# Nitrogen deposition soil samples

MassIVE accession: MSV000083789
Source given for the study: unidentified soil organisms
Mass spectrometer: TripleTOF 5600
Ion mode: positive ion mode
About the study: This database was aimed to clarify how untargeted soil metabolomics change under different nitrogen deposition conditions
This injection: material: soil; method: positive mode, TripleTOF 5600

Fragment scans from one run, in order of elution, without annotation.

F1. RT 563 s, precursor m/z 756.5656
756.561:18 738.614:26 738.481:11 721.570:24 721.494:14 720.597:38 703.573:10 703.492:27 677.518:27 649.506:10 646.669:7 646.630:100 564.460:9 455.410:14 447.384:12 447.361:57 429.362:5 429.336:8 419.363:8 411.398:31 393.354:8 382.388:94 381.385:73 365.359:12 365.333:7 364.356:23 312.316:9 310.323:17 310.314:20 231.170:16 211.152:6 185.163:7 181.092:10 147.079:20 100.116:14 95.090:9

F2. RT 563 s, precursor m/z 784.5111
784.516:44 749.591:20 749.573:12 731.529:27 475.329:22 475.261:6 456.408:23 393.309:14 357.274:21 332.291:45 310.311:100 293.291:22 293.266:5 275.283:14 189.100:4 163.077:23 149.124:4 133.064:8 107.048:7 85.065:6

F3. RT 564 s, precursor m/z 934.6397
934.638:100 899.557:1 861.540:3 861.505:1 843.518:3 805.485:15 805.435:2 787.473:10 749.420:53 731.414:24 693.365:35 675.354:17 675.321:3 639.429:9 637.300:20 619.282:12 583.354:8 581.236:17 581.212:2 563.255:3 563.225:8 527.298:35 471.237:18 415.175:14 316.315:1 310.313:1 219.172:2

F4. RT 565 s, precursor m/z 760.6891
760.695:12 725.564:8 724.631:6 707.538:8 706.604:11 702.600:11 701.641:10 701.610:28 701.578:6 685.628:5 683.610:15 683.594:19 665.601:100 665.571:37 581.497:10 451.420:2 451.393:10 451.347:13 433.407:26 402.348:8 401.346:52 386.354:32 386.324:6 384.329:40 332.293:11 169.030:4 117.069:3 60.081:2

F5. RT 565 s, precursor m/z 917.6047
917.612:31 899.599:10 882.599:10 861.561:35 805.481:19 787.464:14 749.431:14 749.404:16 731.437:34 731.409:14 731.378:14 693.352:100 639.438:17 619.275:40 608.433:8 589.429:8 583.370:4 581.235:37 581.209:12 563.211:52 527.315:8 527.287:43 471.229:55 415.177:34

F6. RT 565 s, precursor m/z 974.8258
665.517:100 647.499:4 637.537:5 552.445:8 552.427:11 534.423:5 439.347:7 421.337:17 393.347:5 358.273:8 245.186:26 227.172:6 86.096:4

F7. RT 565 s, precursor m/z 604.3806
604.379:38 475.224:23 310.311:100 293.288:41 275.278:19 263.186:4 263.166:43 207.119:3 207.103:26 177.127:42 149.130:8 125.097:4 121.066:3 111.122:2 109.112:5 107.088:2 100.078:6 97.101:7 95.086:3 87.052:3 87.045:3 83.086:4

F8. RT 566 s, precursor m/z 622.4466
313.322:40 312.319:100 311.315:82 310.340:2 310.311:23 296.297:5 295.292:15 294.288:15 293.288:12 278.281:3 277.282:10 276.276:12 275.276:8 170.155:2 150.139:4 149.133:2 135.118:3 126.136:2 125.133:2 125.096:2 123.117:3 122.105:3 111.118:3 109.103:3 100.077:2 98.107:3 97.103:6 96.092:2 95.087:5 83.089:4 81.072:3 69.074:3

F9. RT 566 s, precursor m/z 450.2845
433.255:33 349.157:21 223.137:10 181.085:54 165.099:4 147.082:82 145.071:13 135.079:12 133.065:100 119.089:19 117.091:5 107.050:55 105.070:21 69.073:7

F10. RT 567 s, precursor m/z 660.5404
660.538:24 643.435:11 642.514:11 625.491:12 625.444:8 607.502:25 607.477:19 589.485:37 562.552:8 507.403:100 467.403:8 467.376:61 467.354:33 389.272:6 369.272:4 363.258:10 351.255:11 313.272:40 277.226:5 277.208:9 275.178:7 269.184:5 248.165:5 229.142:16 227.132:10 215.194:6 164.115:6 155.107:8 149.139:5 133.086:17 119.082:9 111.083:5 109.103:10 107.082:4 95.087:6 89.060:10

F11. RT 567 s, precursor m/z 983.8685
983.868:71 965.867:24 947.896:4 947.842:12 947.819:3 683.628:6 665.594:100 401.352:22 384.327:20

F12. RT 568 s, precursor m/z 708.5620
691.538:100 690.541:7 673.530:7 673.456:3 663.565:2 578.451:33 560.467:4 550.448:4 465.371:11 464.375:6 447.379:7 447.357:25 419.368:9 358.279:5 358.266:5 284.301:4 284.288:6 245.187:39 227.177:8 199.180:7 86.098:16

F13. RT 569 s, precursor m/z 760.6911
752.641:4 751.629:100 751.584:6 743.533:2 702.617:2 701.654:10 701.609:35 693.639:15 689.543:3 683.653:4 683.620:9 683.588:11 683.561:2 665.597:96 663.516:6 433.411:5 401.355:27 384.325:33 367.288:2 355.302:11 309.243:2 123.117:3 105.075:3

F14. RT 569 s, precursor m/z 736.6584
736.654:3 729.499:3 719.597:2 718.597:3 701.574:10 701.518:2 693.650:9 693.619:11 691.554:2 691.512:3 683.593:4 665.579:2 547.478:3 429.390:12 429.362:5 427.358:100 426.347:2 412.369:8 412.349:8 409.364:7 409.344:8 401.356:3 384.329:9 383.329:3 367.294:3 355.295:3 310.308:4 271.205:2 245.183:3 105.068:2

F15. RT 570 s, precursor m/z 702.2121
684.608:18 667.614:4 666.599:100 665.592:7 445.119:8 429.089:10 402.356:24 401.353:9 385.330:26 384.326:20 371.103:12 356.303:3 355.301:2 355.072:16 341.019:10 297.081:2 281.051:7 267.000:5 223.063:4

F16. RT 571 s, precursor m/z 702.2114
684.609:19 667.605:5 666.598:100 665.592:8 445.122:6 429.087:7 402.357:22 401.353:12 385.330:45 384.327:20 371.100:9 356.305:3 355.070:16 341.019:7 281.051:5 266.999:4 223.063:3 105.070:2

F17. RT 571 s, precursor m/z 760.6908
760.690:10 743.488:3 742.532:3 701.619:61 683.604:20 679.602:2 666.597:11 665.594:100 402.350:4 401.351:32 385.328:12 384.325:46 368.304:4 367.300:4 356.307:5 355.300:5 341.014:4 281.048:3 266.999:4 251.178:3 207.037:3 159.118:3 105.072:2

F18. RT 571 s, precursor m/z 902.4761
902.472:52 870.442:36 719.362:4 719.331:2 687.328:45 607.394:5 572.280:10 540.259:100 523.212:2 515.262:9 492.352:2 483.228:2 460.334:55 443.297:6 388.220:2 331.202:3 219.174:11 189.100:3 157.078:4 120.081:3

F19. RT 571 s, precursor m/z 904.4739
887.663:4 886.613:3 872.474:17 872.433:20 721.364:4 721.345:3 693.647:4 690.331:2 689.318:38 672.316:3 665.607:10 574.279:8 543.257:4 542.253:100 541.262:11 540.247:6 515.268:3 461.333:3 461.308:2 460.373:2 460.328:41 443.307:3 429.392:2 401.347:4 384.325:11 355.299:3 332.141:2 331.213:2 189.101:4 157.078:7 156.139:3 120.081:7

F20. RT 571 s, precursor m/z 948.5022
948.500:38 931.699:3 931.665:2 931.598:4 916.484:57 916.430:4 913.689:6 913.621:2 913.593:4 904.613:2 895.604:2 705.348:11 705.325:26 705.298:4 589.471:3 574.276:10 559.301:10 542.259:100 541.272:24 541.233:7 540.271:8 461.352:8 460.329:55 443.314:3 380.163:7 352.185:4 331.101:4 212.164:7 189.102:11 157.077:10 136.087:2 136.072:6

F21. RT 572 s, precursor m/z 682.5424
665.523:6 665.492:3 664.641:29 646.630:100 435.359:3 407.366:2 382.386:27 381.383:17 365.361:5 364.358:4 231.171:3 100.113:4

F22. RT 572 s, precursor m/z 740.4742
740.481:5 726.588:9 723.601:4 722.615:5 722.514:6 705.602:10 705.533:6 704.562:4 695.536:4 687.601:10 681.651:63 681.607:3 663.639:46 645.630:100 645.582:5 461.372:3 431.181:89 413.334:4 395.321:3 381.384:35 364.359:9 100.114:4

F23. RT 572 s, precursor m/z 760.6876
760.693:9 740.538:4 701.616:60 701.576:7 683.645:4 683.601:23 665.598:100 645.626:5 431.173:3 401.352:28 384.326:29

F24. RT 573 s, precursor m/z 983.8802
983.872:100 965.868:25 965.836:14 947.832:7 665.621:16 665.594:78 401.358:25 400.336:3 384.330:21 382.325:8 367.287:4

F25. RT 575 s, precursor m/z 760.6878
760.681:10 701.617:48 693.623:3 683.607:22 666.603:4 665.595:100 663.657:2 645.622:16 401.351:30 384.327:39 381.385:37 367.296:5 364.358:6 355.300:3 100.114:2

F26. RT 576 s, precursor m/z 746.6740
746.680:7 729.640:8 701.612:46 693.624:12 693.551:2 683.609:18 666.600:2 665.595:100 401.352:36 384.326:41 355.297:4

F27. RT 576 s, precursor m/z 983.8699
983.868:81 965.893:4 965.866:10 947.833:9 693.628:6 683.607:6 683.591:4 665.645:4 665.591:100 401.356:22 384.328:34 375.258:3 355.305:5

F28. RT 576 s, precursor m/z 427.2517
427.250:100 409.340:6 329.153:6 263.050:3 261.087:2 261.072:2 247.061:30 195.002:7 187.145:2 180.982:6 179.001:76 173.127:6 164.985:53 136.048:2 121.105:2 119.085:4 83.088:2 81.071:2

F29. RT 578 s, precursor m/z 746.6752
746.674:7 729.657:4 701.627:41 693.626:6 683.609:26 665.597:100 401.354:27 384.327:35 367.298:3 355.302:4

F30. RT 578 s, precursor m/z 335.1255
335.123:100 278.098:11 100.113:1 80.053:11 79.054:8

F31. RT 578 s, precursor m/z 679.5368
679.532:100 661.621:68 661.583:11 661.511:9 661.486:3 644.473:6 643.672:8 643.641:6 643.610:26 643.587:3 626.469:7 566.462:13 566.438:8 566.425:8 548.436:23 520.455:3 507.490:8 453.371:24 452.400:11 435.383:6 435.359:68 407.372:31 381.381:10 379.371:7 375.310:4 358.272:4 311.264:5 245.209:3 245.186:59 227.176:20 200.163:4 199.180:9 136.062:3 133.102:3 100.113:4 86.098:27

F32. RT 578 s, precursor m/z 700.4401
700.448:19 683.630:12 683.583:28 683.416:5 682.603:23 682.569:14 679.596:5 665.626:9 665.584:100 664.593:33 664.568:30 664.405:9 647.552:7 647.479:20 615.457:15 566.354:6 493.397:12 413.338:7 402.350:5 401.358:35 400.328:14 399.345:7 385.329:17 384.326:36 339.321:5 333.209:5 227.180:3 203.173:4 193.051:12 158.155:3 149.134:4 149.023:35 141.167:7 125.099:4 105.073:5 71.088:6

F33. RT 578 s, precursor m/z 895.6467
824.680:4 701.631:9 701.603:19 683.581:6 665.594:72 401.355:40 384.328:100 367.303:4 367.279:4 355.315:12 355.287:7 337.302:3 244.180:2 195.037:32 131.085:6 117.070:4 105.070:3

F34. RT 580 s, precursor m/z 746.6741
746.672:6 701.616:55 693.640:5 693.610:3 683.605:21 665.596:100 401.351:32 384.326:40 355.299:2

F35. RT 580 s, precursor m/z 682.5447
665.516:22 664.639:26 646.630:100 637.521:2 566.455:6 493.385:3 449.371:9 421.372:4 382.385:24 381.384:10 365.359:7 364.356:4 217.154:9 213.162:2 100.112:4 86.097:3

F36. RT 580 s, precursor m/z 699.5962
699.599:39 681.598:83 681.561:61 664.544:7 663.581:100 663.528:7 646.673:7 646.620:79 645.536:4 427.349:4 421.373:3 421.358:12 417.360:11 411.354:6 401.345:26 400.315:9 399.321:13 384.330:26 384.304:4 382.384:51 382.317:13 381.384:27 381.367:14 365.360:15 364.353:4 334.301:5 213.154:2 117.134:3 109.101:4 105.071:4 95.087:3 80.051:3

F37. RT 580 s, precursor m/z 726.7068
724.301:3 709.537:35 708.610:4 708.584:8 708.535:2 691.564:3 691.543:12 690.618:5 682.658:4 681.652:62 681.533:3 673.563:7 673.464:4 667.546:3 663.637:31 655.548:3 646.622:2 645.626:100 578.440:6 449.372:7 429.366:2 428.362:2 421.373:3 381.383:27 364.373:3 364.355:5 355.331:2 261.179:5 243.168:4 226.144:3 100.111:4 95.085:2

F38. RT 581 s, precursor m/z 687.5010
687.494:100 669.624:15 669.592:5 669.548:3 669.506:4 657.484:4 651.565:2 651.511:2 634.566:2 634.515:2 633.549:2 610.498:2 588.465:3 588.429:7 588.401:1 542.440:1 489.372:3 489.342:1 411.361:1 404.367:1 403.354:3 402.367:3 402.351:2 388.357:1 387.340:6 386.352:1 386.335:3 385.322:4 370.308:1 356.309:2 285.185:1 201.168:1 147.118:1 105.066:1

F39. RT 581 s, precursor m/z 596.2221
578.530:7 578.469:9 578.439:3 561.448:100 561.407:3 543.487:5 519.130:15 503.111:7 503.101:7 415.038:15 371.103:10 355.073:9 341.028:5 341.014:3 340.347:5 326.970:12 325.234:16 324.984:2 311.259:31 299.320:3 298.308:2 281.051:44 267.009:10 265.019:3 251.203:9 233.188:5 223.068:6 221.086:5 191.148:3 149.132:2 147.071:6 121.107:2 109.101:5 107.086:2 95.087:4 81.073:3

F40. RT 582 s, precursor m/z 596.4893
578.525:4 578.482:3 578.451:3 561.446:100 560.510:4 520.132:4 503.113:5 415.040:3 371.102:3 340.359:3 326.967:3 325.238:11 312.327:2 311.259:21 282.282:5 281.050:12 267.007:3 251.201:9 237.222:4 133.101:2 133.064:3 109.099:2 95.086:6 85.064:4 81.072:3 73.047:3 55.059:2
